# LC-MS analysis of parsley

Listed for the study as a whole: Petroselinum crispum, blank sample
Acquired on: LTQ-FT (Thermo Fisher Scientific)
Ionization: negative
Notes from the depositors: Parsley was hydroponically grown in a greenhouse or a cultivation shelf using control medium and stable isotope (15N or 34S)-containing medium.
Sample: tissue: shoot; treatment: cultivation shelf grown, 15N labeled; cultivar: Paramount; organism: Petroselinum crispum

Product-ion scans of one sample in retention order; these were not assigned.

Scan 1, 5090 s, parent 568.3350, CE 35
strong (>30%): 507.467 508.428
medium (5-30%): 506.520
weak (<5%): 257.320 300.360 358.864 426.653 479.473 487.566 505.396 520.428 522.220 550.556

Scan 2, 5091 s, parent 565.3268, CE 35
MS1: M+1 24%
strong (>30%): 505.366 506.374

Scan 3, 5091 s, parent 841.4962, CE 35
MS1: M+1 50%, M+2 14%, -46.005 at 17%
strong (>30%): 277.161 311.141 344.005 397.265 512.268 591.385 609.339 629.803 796.465 799.692 807.490 808.508 811.209
medium (5-30%): 269.215 321.908 537.284 592.377 601.853 719.744 755.465 766.476 778.598 780.147 782.194 789.631 805.738 823.463 824.551

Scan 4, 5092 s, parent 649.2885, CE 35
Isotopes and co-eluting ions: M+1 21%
strong (>30%): 565.340 605.200
medium (5-30%): 505.505 631.480
weak (<5%): 237.215 285.278 415.330 419.160 430.389 476.999 586.935 591.826 602.991 621.326 630.683

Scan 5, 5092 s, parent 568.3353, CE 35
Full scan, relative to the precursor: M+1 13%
strong (>30%): 506.339 507.438 508.477
medium (5-30%): 550.353
weak (<5%): 280.348 293.161 303.307 435.511 493.864 505.245 522.407 524.235 551.566

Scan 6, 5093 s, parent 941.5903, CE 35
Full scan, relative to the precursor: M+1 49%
strong (>30%): 289.127 341.082 527.341 641.219 681.437 810.853 857.046 857.869 918.243
medium (5-30%): 525.279 623.331 633.586 739.975 766.310 777.697 847.193 913.586 922.871 923.556 924.675

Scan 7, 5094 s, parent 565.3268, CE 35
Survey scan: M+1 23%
strong (>30%): 505.363

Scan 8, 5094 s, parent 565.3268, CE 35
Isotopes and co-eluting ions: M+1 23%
strong (>30%): 505.393 506.346

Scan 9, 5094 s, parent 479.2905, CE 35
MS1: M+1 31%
strong (>30%): 281.263
weak (<5%): 215.038

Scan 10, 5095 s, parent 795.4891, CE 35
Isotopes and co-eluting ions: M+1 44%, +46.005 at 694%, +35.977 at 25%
strong (>30%): 309.328 545.208 731.092 749.443
medium (5-30%): 249.265 253.059 327.397 348.943 439.202 465.448 559.736 563.496 595.052 615.791 633.471 645.537 651.302 713.441 719.443 777.143 777.782
weak (<5%): 415.440 459.185 562.872 580.150 597.864 732.792 751.309

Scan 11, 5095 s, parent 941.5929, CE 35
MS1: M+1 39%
strong (>30%): 281.351 819.346 831.698 895.644
medium (5-30%): 715.750 777.679 787.987 837.085 881.453 895.000

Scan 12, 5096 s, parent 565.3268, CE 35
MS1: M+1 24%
strong (>30%): 505.398

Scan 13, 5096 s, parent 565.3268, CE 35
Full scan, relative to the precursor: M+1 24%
strong (>30%): 505.383
medium (5-30%): 506.339

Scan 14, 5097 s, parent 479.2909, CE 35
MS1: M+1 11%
strong (>30%): 281.272
weak (<5%): 215.013 282.202 461.207

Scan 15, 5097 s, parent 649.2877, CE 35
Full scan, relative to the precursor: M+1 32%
strong (>30%): 565.243 605.370
medium (5-30%): 505.380 603.202 604.745 630.320 631.551
weak (<5%): 291.079 295.119 327.309 353.276 378.861 395.361 433.410 453.764 483.401 497.022 553.247 573.252 587.332 602.312 621.875 632.607

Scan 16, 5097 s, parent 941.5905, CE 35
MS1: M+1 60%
strong (>30%): 614.813 773.270 809.755 849.793 881.114 895.057 905.793
medium (5-30%): 398.363 447.282 769.545 791.058 857.346 896.900 897.970 924.786

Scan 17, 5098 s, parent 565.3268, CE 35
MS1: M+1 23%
strong (>30%): 505.372

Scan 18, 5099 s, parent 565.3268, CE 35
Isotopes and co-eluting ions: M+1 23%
strong (>30%): 506.505 507.441
medium (5-30%): 505.393

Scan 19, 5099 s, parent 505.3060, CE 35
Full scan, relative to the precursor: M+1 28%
strong (>30%): 225.111 243.142 459.401
medium (5-30%): 152.996 169.047 261.299 327.203 363.424 415.358 460.538 461.486 469.132 478.092 486.369 487.458 489.088
weak (<5%): 224.239 393.043 412.098 413.136 430.333 431.332 439.242 441.295 442.706 443.447 447.213 464.073

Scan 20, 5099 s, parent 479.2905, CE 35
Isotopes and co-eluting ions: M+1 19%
strong (>30%): 281.281
weak (<5%): 215.138 461.374

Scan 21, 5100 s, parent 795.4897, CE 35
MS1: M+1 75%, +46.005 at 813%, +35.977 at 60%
strong (>30%): 253.074 309.239 545.303 633.589 731.069
medium (5-30%): 255.232 269.203 327.342 505.299 513.371 546.146 558.113 579.492 619.282 651.255 665.472 695.541 724.570 749.609 751.197
weak (<5%): 416.886 469.557 509.130 539.377 625.612 691.607 733.376 766.260

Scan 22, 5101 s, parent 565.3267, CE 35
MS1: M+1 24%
strong (>30%): 506.697 507.403
medium (5-30%): 505.430
weak (<5%): 549.344

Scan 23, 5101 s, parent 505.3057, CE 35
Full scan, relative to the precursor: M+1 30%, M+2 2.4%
strong (>30%): 279.243
weak (<5%): 225.045 243.077

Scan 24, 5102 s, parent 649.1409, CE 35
strong (>30%): 605.280
medium (5-30%): 565.016 604.034 611.086 619.198 631.253
weak (<5%): 335.385 463.434 467.226 493.352 495.196 504.235 505.580 563.143 575.444 584.820 589.494 591.653 592.671 602.973 640.107

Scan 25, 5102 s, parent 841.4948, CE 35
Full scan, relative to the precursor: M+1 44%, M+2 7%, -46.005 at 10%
strong (>30%): 380.683 505.541 592.091 597.777 610.893 647.262 708.774 749.634 769.466 784.493 799.151 799.830 807.803 819.963 825.818
medium (5-30%): 564.055 608.896 719.067 725.384 747.600 771.338 777.564 783.125 797.553 798.481 802.244 805.744

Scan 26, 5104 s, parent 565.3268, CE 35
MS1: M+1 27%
strong (>30%): 506.404 507.456
medium (5-30%): 505.414
weak (<5%): 482.985 549.219

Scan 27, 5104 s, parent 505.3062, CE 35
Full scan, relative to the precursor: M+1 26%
strong (>30%): 279.261
weak (<5%): 225.049 243.114

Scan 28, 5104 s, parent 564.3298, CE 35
strong (>30%): 269.096 270.150 504.337
medium (5-30%): 271.204 311.249 432.060 508.235
weak (<5%): 173.867 265.822 442.875 443.946 444.720 468.021 497.238 545.768 546.475 550.422

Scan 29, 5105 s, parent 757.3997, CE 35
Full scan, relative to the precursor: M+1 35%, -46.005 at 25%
strong (>30%): 576.224 612.241 621.420 636.661 670.183 673.306 711.077 713.288 713.923 738.406 739.452
medium (5-30%): 289.009 303.292 413.191 415.290 431.786 444.547 447.247 455.391 702.970 707.420 725.203

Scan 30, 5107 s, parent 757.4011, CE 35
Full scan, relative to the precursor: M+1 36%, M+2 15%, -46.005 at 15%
strong (>30%): 577.576 670.439 673.149 712.910 713.564 739.361
medium (5-30%): 327.199 331.400 347.199 419.236 445.408 447.296 475.800 502.571 507.732 525.231 555.158 633.019 644.954 661.672 703.525 711.023 711.970 719.071 721.117 740.221
weak (<5%): 599.071 726.545

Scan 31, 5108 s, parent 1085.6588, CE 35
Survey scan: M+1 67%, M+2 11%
strong (>30%): 805.527 1000.803 1023.484 1059.827 1070.054
medium (5-30%): 935.594 1025.722

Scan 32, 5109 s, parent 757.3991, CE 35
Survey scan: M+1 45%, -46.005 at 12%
strong (>30%): 370.933 427.448 443.016 463.408 479.486 520.001 583.240 629.915 678.133 710.819 713.459 739.283
medium (5-30%): 237.171 283.077 329.287 388.428 433.032 523.325 611.282 646.618 673.258 679.000 711.583 716.841 720.372 735.016 741.643

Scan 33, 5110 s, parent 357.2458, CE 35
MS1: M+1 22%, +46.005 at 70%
strong (>30%): 339.253
medium (5-30%): 285.309 323.358 341.303
weak (<5%): 171.089 215.086 227.122 229.186 241.153 243.268 245.303 255.266 257.231 269.264 297.225 299.336 311.309 313.218 315.387

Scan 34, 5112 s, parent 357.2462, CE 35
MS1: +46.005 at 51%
strong (>30%): 339.273
medium (5-30%): 285.238 323.350 341.353
weak (<5%): 171.197 186.994 199.054 201.248 215.079 229.121 243.141 245.220 257.306 271.269 297.276 299.232 311.255 315.323 339.920

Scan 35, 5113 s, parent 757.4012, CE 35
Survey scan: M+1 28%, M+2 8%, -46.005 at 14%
strong (>30%): 537.179 602.547 674.172 740.393
medium (5-30%): 329.728 427.162 478.943 625.352 642.339 682.395 693.712 711.626 712.917 714.548 739.442
weak (<5%): 508.421 696.826 704.087

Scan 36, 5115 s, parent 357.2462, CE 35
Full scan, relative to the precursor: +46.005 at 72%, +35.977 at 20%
strong (>30%): 339.265
medium (5-30%): 257.171 285.296 323.249 341.393
weak (<5%): 171.122 199.090 201.115 213.037 229.223 241.177 243.211 255.263 269.156 271.228 283.299 297.254 299.289 313.255 315.320 321.236 325.297 329.291 340.153

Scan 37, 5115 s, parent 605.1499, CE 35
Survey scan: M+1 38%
strong (>30%): 269.083 473.325 545.331 563.275
medium (5-30%): 268.130 443.264 586.748
weak (<5%): 225.281 281.209 297.055 308.187 311.018 315.254 402.336 405.169 431.330 498.191 515.073 541.302 541.997 561.316 568.342 587.676 589.223 590.383

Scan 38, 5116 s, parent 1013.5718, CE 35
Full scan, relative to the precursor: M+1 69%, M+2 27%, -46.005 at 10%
strong (>30%): 573.468 845.847 863.656 997.992
medium (5-30%): 358.004 639.144 675.285 911.084 967.325 969.290 981.400 995.276 1006.415

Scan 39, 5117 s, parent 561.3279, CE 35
strong (>30%): 515.109
medium (5-30%): 253.111 543.206 545.280 545.931
weak (<5%): 235.102 304.007 375.000 395.041 403.370 413.038 429.353 489.472 501.309 507.223 525.119 529.330 533.387 535.723 557.524

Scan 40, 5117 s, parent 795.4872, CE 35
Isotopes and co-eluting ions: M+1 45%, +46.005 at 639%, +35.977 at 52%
strong (>30%): 545.430 731.109 749.475
medium (5-30%): 253.182 291.218 309.239 326.973 485.144 537.724 557.391 559.449 563.363 680.482 720.858 763.362 776.737 777.476
weak (<5%): 338.103 379.883 432.733 457.330 503.378 505.371 539.642 551.531 571.531 733.045 768.721

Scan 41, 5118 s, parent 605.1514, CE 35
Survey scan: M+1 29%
strong (>30%): 269.170 473.289 545.290 563.305
medium (5-30%): 455.331
weak (<5%): 196.862 270.246 297.049 311.119 371.069 401.264 443.388 451.794 487.008 491.401 521.127 561.143 568.393 573.147 586.727 587.442 588.192 589.405 590.403

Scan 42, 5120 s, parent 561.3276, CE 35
strong (>30%): 279.338 515.149
medium (5-30%): 253.156 254.811 413.330 524.958 543.317
weak (<5%): 459.460 480.532 491.535 516.507 517.418 519.286 546.371

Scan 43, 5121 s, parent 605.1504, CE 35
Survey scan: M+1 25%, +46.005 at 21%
strong (>30%): 269.037 545.324 563.282
medium (5-30%): 473.286
weak (<5%): 183.120 225.286 262.228 269.946 293.210 331.957 395.339 401.127 414.432 445.288 455.173 471.063 537.226 575.121 586.489 587.246 587.899

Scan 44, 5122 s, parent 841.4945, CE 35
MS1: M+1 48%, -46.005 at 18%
strong (>30%): 519.141 665.021 671.158 709.315 732.330 757.256 778.579 797.160 819.377 823.218 826.364
medium (5-30%): 277.227 285.339 379.217 409.285 418.471 449.312 477.174 491.502 695.076 719.619 720.896 761.877 793.597 795.625 798.120 823.845 825.553

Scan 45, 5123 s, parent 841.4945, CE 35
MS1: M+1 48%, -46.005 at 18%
strong (>30%): 511.989 533.735 576.755 615.092 648.023 675.500 756.735 758.015 799.199 805.553 824.561
medium (5-30%): 392.995 412.481 461.163 472.859 538.431 563.856 643.047 671.502 672.605 712.466 719.629 752.337 780.552 781.450 797.524 810.402 820.221

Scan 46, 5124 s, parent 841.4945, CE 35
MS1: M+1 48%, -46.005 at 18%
strong (>30%): 472.983 693.045 708.675 779.487 789.817 799.887 804.612 825.599
medium (5-30%): 250.148 505.501 531.325 593.405 666.791 733.256 740.316 747.605 757.810 759.253 784.497 801.397 808.075

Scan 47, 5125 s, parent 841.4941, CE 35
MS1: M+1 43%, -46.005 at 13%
strong (>30%): 563.343 590.982 668.510 757.049 759.100 776.812 787.100 794.832 797.412 804.511 805.304 809.573 826.243
medium (5-30%): 527.254 545.798 557.120 581.254 670.668 671.704 709.676 716.539 732.219 779.229 798.425 799.087 820.928 823.393 826.906

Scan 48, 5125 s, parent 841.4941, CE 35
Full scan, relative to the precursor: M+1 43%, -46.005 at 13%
strong (>30%): 305.279 397.115 415.048 445.372 467.775 548.524 557.750 671.329 682.699 762.085 780.950 795.783 806.258 813.056 824.279
medium (5-30%): 316.948 512.298 563.189 573.985 591.024 646.392 659.790 797.566 799.364 812.016

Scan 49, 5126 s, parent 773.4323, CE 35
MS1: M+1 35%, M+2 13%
strong (>30%): 249.039 251.786 327.360 463.294 470.293 593.190 597.146 647.516 709.157 723.654 727.337 729.238 735.482 751.640 754.831 755.484
medium (5-30%): 307.094 456.237 481.366 645.296 675.082 689.149 689.994 695.585 704.734 719.388 728.231 747.903

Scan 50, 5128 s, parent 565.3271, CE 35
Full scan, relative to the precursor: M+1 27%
strong (>30%): 506.397
medium (5-30%): 505.723
weak (<5%): 548.335

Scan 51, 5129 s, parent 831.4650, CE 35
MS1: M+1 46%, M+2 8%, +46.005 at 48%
strong (>30%): 253.156 309.219 795.262
medium (5-30%): 248.972 291.252 327.240 485.052 545.389 559.563 563.326 643.383 676.419 733.334 743.537 759.383 770.430 785.454 787.537 792.987 812.635 813.400 814.862
weak (<5%): 561.809 577.661 623.303 688.233 723.562 744.469
